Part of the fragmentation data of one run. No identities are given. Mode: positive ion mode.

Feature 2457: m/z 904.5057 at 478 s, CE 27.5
89.060 107
91.952 345
133.086 96
134.971 66
286.991 999
287.996 125
313.275 118
551.738 75
556.337 72
599.500 142
650.080 75
904.495 178

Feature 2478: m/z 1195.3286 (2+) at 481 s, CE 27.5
198.089 41
599.502 172
619.473 74
620.483 48
621.487 999
622.487 183
745.479 591
746.484 80
804.554 605
805.558 74
882.060 37
1132.119 39
1925.330 47
2115.015 47

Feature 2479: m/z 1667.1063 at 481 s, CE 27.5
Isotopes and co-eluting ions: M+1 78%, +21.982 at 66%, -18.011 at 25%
125.000 25
146.982 43
171.155 17
182.527 17
184.074 999
219.505 18
254.401 23
258.580 20
302.221 20
621.492 43
622.490 35
782.579 28
804.551 26
1404.282 30

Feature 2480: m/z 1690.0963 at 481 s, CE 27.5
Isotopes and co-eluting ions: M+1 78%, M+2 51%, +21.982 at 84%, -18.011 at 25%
146.982 550
184.074 327
255.327 98
567.930 111
572.475 119
599.507 238
600.504 165
621.489 999
622.490 663
745.478 580
746.486 245
804.556 288
805.553 231
1612.870 153

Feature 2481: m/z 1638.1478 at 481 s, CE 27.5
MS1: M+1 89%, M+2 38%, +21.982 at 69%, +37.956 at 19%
125.001 31
146.983 60
184.074 999
332.181 30
375.925 28
455.170 32
542.776 29
621.495 75
622.493 45
747.490 34
805.573 41
1062.222 30
1138.170 33
1543.411 36

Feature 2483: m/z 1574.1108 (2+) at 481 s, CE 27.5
216.953 177
227.027 212
595.477 305
599.504 236
621.492 926
622.492 774
745.484 718
804.552 999
805.566 367
2602.314 398

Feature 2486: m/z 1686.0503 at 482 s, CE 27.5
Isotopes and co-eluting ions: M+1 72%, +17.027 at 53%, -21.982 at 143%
146.982 501
359.199 242
595.477 362
621.486 999
622.492 338
628.786 241
745.482 294
804.549 402
805.578 281
914.986 238
958.616 309
1073.968 258
1165.279 261
1537.160 280

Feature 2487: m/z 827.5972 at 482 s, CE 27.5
86.003 26
86.097 63
91.952 120
133.977 32
164.913 29
184.074 999
185.078 102
212.142 32

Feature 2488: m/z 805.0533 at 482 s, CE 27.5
67.055 24
81.070 37
86.097 306
91.951 52
95.086 47
109.101 29
146.982 999
184.074 129
465.236 36
599.505 171
600.506 43
621.487 427
622.492 114
745.482 57

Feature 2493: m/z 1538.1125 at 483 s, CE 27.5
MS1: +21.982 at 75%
125.000 25
151.547 13
184.074 999
188.069 15
198.090 20
342.065 13
400.669 15
621.484 15
756.548 16
762.364 16
997.339 15

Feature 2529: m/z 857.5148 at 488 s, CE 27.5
86.097 48
125.000 17
184.074 999
185.077 111
283.019 58

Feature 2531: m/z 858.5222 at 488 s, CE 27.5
86.097 60
91.949 11
125.000 23
146.982 11
184.074 999
185.077 215
186.078 65
283.020 86
284.023 17
576.503 15
607.467 11

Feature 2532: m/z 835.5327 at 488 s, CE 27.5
60.082 13
70.914 12
86.097 54
87.100 31
91.949 38
91.955 25
124.957 17
125.001 21
146.983 17
184.074 999
185.077 273
186.078 201
249.964 16
575.505 29

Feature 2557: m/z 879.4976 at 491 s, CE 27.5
86.097 346
91.946 37
91.952 185
146.982 584
256.746 34
286.991 457
305.001 41
526.194 39
648.026 39
674.520 53
695.497 97
696.506 999
820.489 88
879.495 73

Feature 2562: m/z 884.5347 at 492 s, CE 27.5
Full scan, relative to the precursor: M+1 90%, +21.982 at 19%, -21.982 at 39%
76.016 93
89.060 205
91.952 553
146.982 370
184.074 999
185.076 192
194.808 141
283.019 870
309.280 166
633.486 421
757.485 258

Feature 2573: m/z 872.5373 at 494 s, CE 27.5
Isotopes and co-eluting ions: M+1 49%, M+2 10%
69.054 58
81.070 30
86.097 332
91.949 40
91.955 49
133.086 30
146.982 871
309.279 50
361.698 29
465.240 50
599.502 217
621.487 999
745.481 393
804.550 218

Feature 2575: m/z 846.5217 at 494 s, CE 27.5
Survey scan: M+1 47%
86.097 366
91.950 48
109.102 23
146.982 815
184.074 165
185.077 19
188.010 29
222.016 34
313.274 55
463.225 31
573.491 164
595.472 999
719.464 364
778.539 232

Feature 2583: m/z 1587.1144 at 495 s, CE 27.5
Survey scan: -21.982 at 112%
146.981 826
184.073 463
231.823 188
262.186 209
328.944 195
595.480 224
621.485 999
622.494 794
745.483 495
746.488 452
795.915 217
805.563 430
1011.942 250
1072.809 226

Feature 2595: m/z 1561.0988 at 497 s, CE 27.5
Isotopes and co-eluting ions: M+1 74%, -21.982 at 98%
146.982 954
595.472 999
596.475 819
599.506 183
621.485 965
622.489 638
719.468 555
720.472 204
745.483 311
746.479 234
778.544 395
779.535 314
804.557 271
805.556 318

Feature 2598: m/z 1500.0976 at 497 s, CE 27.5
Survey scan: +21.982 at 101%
134.508 22
160.895 26
165.147 26
184.074 999
202.115 28
326.902 24
366.066 34
516.094 27
527.487 27
963.563 29

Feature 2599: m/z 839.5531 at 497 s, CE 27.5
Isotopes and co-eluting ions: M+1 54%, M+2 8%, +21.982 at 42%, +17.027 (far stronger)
89.060 208
91.950 999
146.982 302
192.052 212
584.329 298
629.665 249

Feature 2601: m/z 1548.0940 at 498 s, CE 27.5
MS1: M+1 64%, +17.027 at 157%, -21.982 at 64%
146.982 999
184.074 622
255.773 263
264.476 299
413.230 294
418.737 318
583.476 674
595.471 885
621.493 741
636.605 351
668.658 350
673.214 339
719.463 471
745.481 478

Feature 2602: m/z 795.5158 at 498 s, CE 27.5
86.097 59
91.954 11
125.000 13
162.956 29
184.074 999
185.077 128

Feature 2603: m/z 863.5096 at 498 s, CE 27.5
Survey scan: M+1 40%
86.097 435
91.950 605
146.983 894
182.220 189
184.806 161
314.875 186
361.109 176
550.154 168
595.473 999
609.163 186
621.709 171
669.778 198
719.460 410
778.528 326

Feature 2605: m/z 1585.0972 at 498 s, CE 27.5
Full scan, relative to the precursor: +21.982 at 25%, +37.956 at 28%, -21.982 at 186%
146.982 999
184.073 381
595.475 969
596.474 707
600.920 341
645.490 875
646.493 957
662.778 334
719.464 590
766.819 311
778.547 425
821.278 304
860.130 301
927.909 313

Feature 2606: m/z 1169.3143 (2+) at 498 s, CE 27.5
531.917 130
561.896 154
573.492 190
595.472 999
596.479 164
621.490 504
719.470 645
720.473 162
745.484 249
778.538 521
779.541 258
804.557 227
905.628 164
1085.148 157

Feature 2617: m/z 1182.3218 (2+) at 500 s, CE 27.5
542.498 218
573.492 161
595.471 999
596.474 456
621.481 168
645.489 467
646.494 377
719.464 363
769.483 346
778.545 464
779.536 230
804.555 213
828.555 364
829.559 237

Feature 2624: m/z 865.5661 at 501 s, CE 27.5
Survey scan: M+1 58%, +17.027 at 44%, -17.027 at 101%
91.952 999
116.926 278
140.168 270
184.074 707
187.911 285
259.155 285
421.189 314

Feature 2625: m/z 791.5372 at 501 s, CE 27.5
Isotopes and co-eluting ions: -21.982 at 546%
61.905 87
91.949 237
98.854 71
137.166 73
146.982 143
183.219 100
184.074 999
547.617 82
586.492 99
608.472 215

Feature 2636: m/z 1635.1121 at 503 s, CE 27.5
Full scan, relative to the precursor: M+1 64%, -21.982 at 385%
146.982 241
184.073 22
198.090 52
441.238 19
513.238 35
623.505 104
624.508 65
645.487 999
646.491 561
647.495 20
769.480 346
770.484 200
828.554 165
829.558 109

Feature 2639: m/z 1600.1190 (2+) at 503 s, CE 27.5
542.495 315
645.490 999
646.495 532
647.491 201
666.489 357
667.491 224
725.560 305
726.568 216
769.477 354
770.485 375
828.553 464
829.560 276
830.569 198
3061.750 191

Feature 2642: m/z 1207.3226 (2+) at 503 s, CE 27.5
595.474 470
596.478 219
645.487 999
646.491 833
647.499 187
719.455 182
746.707 181
769.480 490
770.485 424
828.550 316
829.562 370
1049.475 192
1294.998 190
2208.453 206

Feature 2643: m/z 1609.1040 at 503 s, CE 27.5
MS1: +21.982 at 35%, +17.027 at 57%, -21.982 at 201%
123.006 111
146.982 300
184.074 852
192.971 149
211.561 145
243.028 134
325.844 143
356.526 148
432.937 157
645.488 999
666.482 248
769.483 519
828.555 232
1277.725 239

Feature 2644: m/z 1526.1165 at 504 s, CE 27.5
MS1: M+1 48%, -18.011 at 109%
116.029 44
118.223 55
133.109 52
182.885 58
184.074 999
270.450 47
279.285 50
341.327 50
662.538 56

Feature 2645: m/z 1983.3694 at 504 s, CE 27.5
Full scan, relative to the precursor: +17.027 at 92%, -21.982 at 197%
136.254 50
184.074 999
198.089 100
271.771 56
431.893 75
542.495 138
543.502 88
550.329 104
645.491 198
646.495 139
666.496 112
725.550 112
769.484 109
1833.105 102

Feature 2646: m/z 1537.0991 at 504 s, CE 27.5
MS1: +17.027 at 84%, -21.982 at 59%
125.000 54
147.589 17
184.074 999
185.077 70
198.088 22
217.134 18
300.538 19
514.986 21

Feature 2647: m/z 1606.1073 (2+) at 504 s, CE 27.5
223.217 291
311.465 360
358.752 320
372.169 301
645.487 774
646.497 659
769.473 566
828.555 999
829.554 429
933.311 427
1115.054 453
1780.103 458
1990.509 478
2633.642 597

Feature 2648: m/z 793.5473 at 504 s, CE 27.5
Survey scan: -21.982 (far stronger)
84.030 111
86.097 438
91.949 377
101.958 128
107.937 129
116.048 133
140.896 123
146.982 513
184.074 485
517.608 163
542.491 999
610.492 357
666.483 648
732.140 159

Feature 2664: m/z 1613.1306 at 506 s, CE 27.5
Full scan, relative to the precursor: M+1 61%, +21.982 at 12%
125.000 34
184.074 999
185.077 52
198.090 16
806.573 21
807.574 19

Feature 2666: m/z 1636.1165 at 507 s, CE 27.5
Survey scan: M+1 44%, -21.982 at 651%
146.982 354
184.074 347
198.089 71
623.503 126
624.512 90
645.487 999
646.490 958
647.496 407
769.479 317
770.484 333
771.487 136
828.554 166
829.555 193
830.564 98

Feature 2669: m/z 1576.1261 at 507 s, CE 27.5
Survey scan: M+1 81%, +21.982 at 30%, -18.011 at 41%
125.000 30
184.074 999
193.958 13
198.090 18
206.719 12
228.613 13
380.454 13
500.677 15
645.480 18
802.331 17
806.566 24
892.229 18
1401.618 20

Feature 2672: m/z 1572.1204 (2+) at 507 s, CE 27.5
542.492 406
543.497 138
550.331 94
645.487 999
646.489 314
666.487 501
667.487 113
725.556 409
726.560 121
769.479 534
770.475 144
806.580 225
828.554 599
829.563 167

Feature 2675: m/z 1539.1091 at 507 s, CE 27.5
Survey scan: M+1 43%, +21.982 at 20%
115.994 11
125.000 46
133.465 11
163.844 12
184.074 999
185.077 74
186.078 11
251.105 11
362.122 15
542.484 13
693.459 14

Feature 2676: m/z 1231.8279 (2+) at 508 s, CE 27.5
184.074 34
530.560 32
598.364 36
623.507 118
645.487 999
645.591 60
646.491 274
681.826 35
769.479 533
770.484 173
828.557 330
829.561 128
1469.773 42
1676.760 43

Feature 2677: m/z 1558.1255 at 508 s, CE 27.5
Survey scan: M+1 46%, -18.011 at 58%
146.982 360
184.074 414
542.493 999
543.495 396
595.475 168
645.490 406
666.484 922
667.490 418
671.505 397
672.505 270
725.561 262
769.487 321
795.499 264
828.551 171

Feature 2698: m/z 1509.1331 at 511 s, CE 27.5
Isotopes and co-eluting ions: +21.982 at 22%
104.107 14
125.000 37
184.074 999
198.089 13
806.570 17

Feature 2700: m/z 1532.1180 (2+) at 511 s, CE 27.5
542.492 799
543.496 400
623.503 55
645.487 539
646.490 323
666.485 999
667.373 34
667.488 640
725.559 633
726.562 357
769.480 388
770.485 242
828.552 345
829.555 301

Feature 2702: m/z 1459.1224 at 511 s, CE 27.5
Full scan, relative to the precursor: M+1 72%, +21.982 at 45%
104.107 17
125.000 41
136.110 14
182.884 14
184.074 999
514.185 17
756.556 19
758.981 15
1064.062 17
1243.374 18

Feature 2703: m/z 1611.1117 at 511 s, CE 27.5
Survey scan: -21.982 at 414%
146.982 174
184.074 999
542.495 71
595.475 42
621.488 152
622.493 67
645.488 240
646.494 159
671.498 94
672.508 52
745.475 43
769.483 81
770.484 41
795.496 37

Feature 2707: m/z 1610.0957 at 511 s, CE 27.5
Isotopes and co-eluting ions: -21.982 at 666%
146.982 417
184.074 999
198.090 124
542.494 288
595.473 166
621.483 557
645.485 922
646.490 211
666.487 251
671.504 505
672.506 142
745.482 197
769.483 384
828.552 215

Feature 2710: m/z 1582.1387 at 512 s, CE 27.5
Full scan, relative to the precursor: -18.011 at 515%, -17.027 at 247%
118.412 28
125.000 30
146.982 58
184.074 999
198.090 43
202.747 30
252.382 33
645.486 80
666.491 80
1092.677 51

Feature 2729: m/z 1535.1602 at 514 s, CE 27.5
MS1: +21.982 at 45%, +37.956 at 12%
125.000 36
146.982 132
184.074 999
198.090 30
523.472 25
545.453 44
546.458 28
645.488 84
646.491 86
669.448 31
670.446 24
728.519 37
769.478 31
770.475 23

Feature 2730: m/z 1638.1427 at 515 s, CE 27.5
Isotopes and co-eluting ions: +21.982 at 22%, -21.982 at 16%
125.000 29
184.074 999
198.089 16
806.571 21
832.590 22

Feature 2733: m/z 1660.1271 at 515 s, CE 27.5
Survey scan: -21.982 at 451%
146.982 413
198.090 111
645.488 999
646.490 510
649.523 97
671.503 996
672.506 634
769.479 297
770.485 234
795.492 286
796.499 206
828.554 214
829.555 117
854.572 137

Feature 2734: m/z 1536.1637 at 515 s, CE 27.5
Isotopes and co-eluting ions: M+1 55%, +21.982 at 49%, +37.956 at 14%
125.001 33
146.982 97
184.074 999
185.077 57
198.089 15
545.452 24
546.455 18
571.465 13
645.485 36
646.489 44
647.491 35
670.450 13
728.528 13
770.477 19

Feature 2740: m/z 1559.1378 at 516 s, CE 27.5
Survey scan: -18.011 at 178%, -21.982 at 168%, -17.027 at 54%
146.982 666
184.074 999
542.493 976
543.498 848
544.497 272
577.568 323
578.568 238
666.491 661
667.492 503
671.504 665
672.513 493
725.552 223
755.557 210
795.504 241

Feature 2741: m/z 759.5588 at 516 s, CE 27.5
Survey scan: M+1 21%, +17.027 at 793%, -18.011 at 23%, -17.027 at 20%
60.081 21
86.096 57
91.952 51
104.107 17
125.000 16
146.982 26
184.074 999
185.077 264
186.079 109
187.082 22
260.001 14
325.691 14
576.557 96
700.545 29

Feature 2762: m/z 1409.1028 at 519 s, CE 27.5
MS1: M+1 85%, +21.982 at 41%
125.000 28
138.982 19
184.074 999
299.714 25
422.449 22
923.217 29
1046.952 26
1379.234 30

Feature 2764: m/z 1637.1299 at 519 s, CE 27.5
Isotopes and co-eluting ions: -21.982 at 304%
146.982 680
184.074 999
198.091 221
259.993 177
439.419 259
510.841 278
591.325 240
621.491 485
622.496 287
646.494 402
647.506 261
671.508 501
795.508 266
965.951 228

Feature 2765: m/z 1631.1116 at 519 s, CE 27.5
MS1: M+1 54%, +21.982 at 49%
125.000 63
146.982 96
184.074 999
221.437 72
265.319 71
429.742 100
474.033 109
571.469 116
618.427 89
645.495 116
760.849 91
1083.264 141
1183.328 105
1613.042 112

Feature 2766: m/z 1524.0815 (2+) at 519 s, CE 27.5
549.488 202
571.474 692
572.475 181
609.492 144
645.489 257
666.487 135
671.504 148
695.464 563
696.474 210
728.517 126
754.539 999
755.538 359
792.563 138
828.555 152

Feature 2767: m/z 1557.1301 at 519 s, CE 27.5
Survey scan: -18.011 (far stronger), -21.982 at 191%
146.982 99
184.074 999
185.077 54
542.493 107
571.471 109
572.478 50
654.103 52
666.490 83
671.502 75
702.568 49
795.499 48
844.247 44
1154.646 52
1356.383 55

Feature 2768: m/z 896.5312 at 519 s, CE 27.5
86.097 320
91.948 423
91.954 688
146.983 440
577.563 144
645.488 999
769.476 222

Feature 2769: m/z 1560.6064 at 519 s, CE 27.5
146.982 713
184.074 153
545.458 119
549.488 249
571.472 542
623.505 104
645.487 999
646.489 135
671.500 280
695.464 414
754.537 331
769.477 365
795.495 115
828.550 186

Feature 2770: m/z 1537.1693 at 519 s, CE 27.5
146.982 342
184.074 999
185.077 69
198.089 52
549.486 54
571.472 193
572.472 71
621.488 125
622.489 88
671.501 43
695.464 108
696.462 53
754.539 91
755.535 56

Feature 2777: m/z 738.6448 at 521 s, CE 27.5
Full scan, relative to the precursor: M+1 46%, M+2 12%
86.097 34
91.953 17
125.000 14
184.074 999

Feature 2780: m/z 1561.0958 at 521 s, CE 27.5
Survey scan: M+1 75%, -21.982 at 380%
146.982 882
184.074 586
549.488 285
571.472 715
572.470 314
645.485 999
646.490 699
671.507 274
695.460 305
754.534 360
755.540 312
769.478 256
770.485 239
828.558 217

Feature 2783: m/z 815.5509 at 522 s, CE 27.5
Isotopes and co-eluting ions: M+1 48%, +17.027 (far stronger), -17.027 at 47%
91.953 801
146.982 261
154.976 232
184.075 999
230.128 287
569.592 320

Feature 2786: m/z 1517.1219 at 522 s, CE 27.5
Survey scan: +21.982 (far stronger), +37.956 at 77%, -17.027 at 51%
125.001 27
146.983 41
148.548 15
184.074 999
185.077 158
186.080 52
238.025 15
488.482 15
571.472 20
572.470 22
754.539 16
1016.888 17
1295.430 16
1456.442 17

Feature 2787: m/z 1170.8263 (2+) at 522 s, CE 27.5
494.819 154
549.489 419
571.470 999
572.477 197
621.492 137
671.503 744
672.508 287
695.465 563
696.471 302
754.539 974
755.543 377
795.496 265
854.576 353
1959.179 197

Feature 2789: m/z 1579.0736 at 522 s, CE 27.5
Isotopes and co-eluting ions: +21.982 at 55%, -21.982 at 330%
130.789 155
146.982 634
184.074 999
212.434 183
304.988 204
321.554 203
378.370 239
551.097 211
571.469 516
572.477 457
696.481 231
754.537 355
1537.680 231
1571.713 279

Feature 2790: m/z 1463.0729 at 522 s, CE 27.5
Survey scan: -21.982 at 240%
125.001 22
146.982 77
184.074 999
185.078 41
198.091 36
210.176 13
361.731 14
571.474 15
572.471 24
641.065 16
695.461 25
865.549 15

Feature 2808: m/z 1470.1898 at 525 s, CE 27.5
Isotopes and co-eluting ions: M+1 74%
104.108 11
125.001 32
163.165 11
184.074 999
185.079 11
195.035 10
198.090 14
224.905 12
604.994 12
619.871 13
720.757 13
732.557 13

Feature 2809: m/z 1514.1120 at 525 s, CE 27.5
104.107 11
125.000 29
184.074 999
198.089 15
732.555 22
782.572 20

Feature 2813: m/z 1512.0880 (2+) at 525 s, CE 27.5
549.493 275
571.471 799
572.478 206
597.487 360
621.491 435
622.498 294
695.464 739
721.482 320
745.479 169
754.538 999
755.549 308
780.551 428
782.572 187
804.558 258

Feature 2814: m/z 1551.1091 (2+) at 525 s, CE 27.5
526.332 154
571.470 229
621.488 999
622.493 304
695.469 194
732.559 119
745.482 522
746.484 248
754.539 291
755.542 137
782.570 236
783.581 178
804.554 597
805.555 346

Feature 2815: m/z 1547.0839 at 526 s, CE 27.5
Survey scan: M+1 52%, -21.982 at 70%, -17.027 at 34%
125.000 34
184.074 999
185.078 55
275.841 11
484.888 11
782.570 23
783.575 20
854.568 14
1034.767 13

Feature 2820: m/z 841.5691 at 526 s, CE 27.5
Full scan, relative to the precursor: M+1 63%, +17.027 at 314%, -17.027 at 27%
74.908 344
89.060 340
91.954 999
177.945 335
226.189 319
759.083 360

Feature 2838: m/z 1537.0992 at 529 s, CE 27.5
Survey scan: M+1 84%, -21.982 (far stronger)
146.982 980
184.074 999
550.496 162
571.472 393
572.474 216
621.488 965
622.492 530
695.464 194
745.480 336
746.476 250
754.539 182
755.537 151
804.544 226
805.548 149

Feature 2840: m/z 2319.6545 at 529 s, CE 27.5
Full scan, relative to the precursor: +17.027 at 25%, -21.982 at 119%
184.074 744
198.089 175
571.472 275
572.476 82
621.487 999
622.492 367
695.473 123
696.471 84
745.480 444
746.483 206
754.537 231
755.546 96
804.551 439
805.557 205

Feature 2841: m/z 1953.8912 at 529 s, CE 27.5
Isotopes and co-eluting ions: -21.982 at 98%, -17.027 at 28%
146.982 290
184.074 496
198.089 108
571.473 138
599.507 89
621.487 999
622.490 440
623.495 90
695.468 61
745.481 359
746.484 212
754.542 68
804.554 354
805.555 159

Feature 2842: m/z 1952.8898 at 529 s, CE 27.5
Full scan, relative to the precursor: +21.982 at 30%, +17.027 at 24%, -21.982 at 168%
146.982 277
184.074 205
198.089 93
571.470 183
599.509 89
621.487 999
622.486 277
695.467 85
745.480 427
746.485 111
754.541 130
804.554 305
805.558 125
979.661 44

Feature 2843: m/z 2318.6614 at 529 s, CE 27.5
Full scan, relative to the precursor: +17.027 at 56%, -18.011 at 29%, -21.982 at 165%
184.074 868
198.089 179
549.490 155
571.474 220
572.474 75
621.487 999
622.492 209
695.467 140
745.479 370
746.485 126
754.534 255
804.551 358
805.558 155
2192.737 75

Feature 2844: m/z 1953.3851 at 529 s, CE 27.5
146.982 257
184.074 252
198.090 69
571.475 161
599.509 80
621.487 999
622.490 368
623.496 56
695.469 88
745.481 317
746.482 195
754.547 81
804.552 320
805.555 185

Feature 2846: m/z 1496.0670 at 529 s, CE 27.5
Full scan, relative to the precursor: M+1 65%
138.972 27
184.074 999
602.898 43
732.553 35
827.584 28
968.001 33
1100.776 31
1450.515 34

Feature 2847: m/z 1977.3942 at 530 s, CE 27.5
146.982 135
184.074 149
198.089 80
313.274 61
599.505 112
621.488 999
622.487 134
745.481 434
746.487 71
804.555 404
805.562 81
889.730 35
1602.809 43
1967.810 40

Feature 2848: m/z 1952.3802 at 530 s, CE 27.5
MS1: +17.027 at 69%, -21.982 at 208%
146.983 240
184.074 350
198.090 82
499.671 56
571.475 179
621.487 999
622.490 216
745.480 402
746.479 89
754.542 72
804.551 370
805.549 67
929.454 62
1413.861 73

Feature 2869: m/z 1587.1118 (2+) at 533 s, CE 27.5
313.275 37
441.239 16
489.242 29
507.446 18
599.503 84
600.513 48
621.487 999
622.491 509
745.480 557
746.484 313
804.554 577
805.557 377
1165.800 16
2841.283 16

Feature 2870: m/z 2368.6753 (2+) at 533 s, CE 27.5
599.508 66
621.487 950
622.490 202
745.481 619
746.480 129
782.578 61
796.584 51
804.554 999
805.557 275
1586.119 42
1587.119 35
1686.209 28
2302.865 29
2457.326 32

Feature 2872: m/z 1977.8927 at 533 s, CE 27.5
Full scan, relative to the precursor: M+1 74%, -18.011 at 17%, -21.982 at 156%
146.982 163
184.074 145
198.089 76
313.274 49
599.506 81
621.487 999
622.491 218
647.508 34
745.480 407
746.486 86
804.555 343
805.562 118
1625.222 27
1688.409 28

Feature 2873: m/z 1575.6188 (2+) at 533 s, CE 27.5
478.334 79
526.332 127
597.483 61
599.509 64
621.486 999
622.491 268
647.500 76
745.480 711
746.480 220
780.552 84
782.571 286
804.555 803
805.555 298
806.565 57

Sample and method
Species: Mus musculus
MS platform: Thermo Q Exactive Orbitrap
Study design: Mice on different diets (control, high-fat diet, linoleic acid-enriched diet) were treated with dimethyl fumarate or vehicle in an EAE model of multiple sclerosis. Plasma lipidomics tests how diet changes the response to dimethyl fumarate.
Sample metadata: material: blood plasma; medium: linoleic acid-enriched diet; treatment: vehicle; diet: LA; sample source: Plasma
Project: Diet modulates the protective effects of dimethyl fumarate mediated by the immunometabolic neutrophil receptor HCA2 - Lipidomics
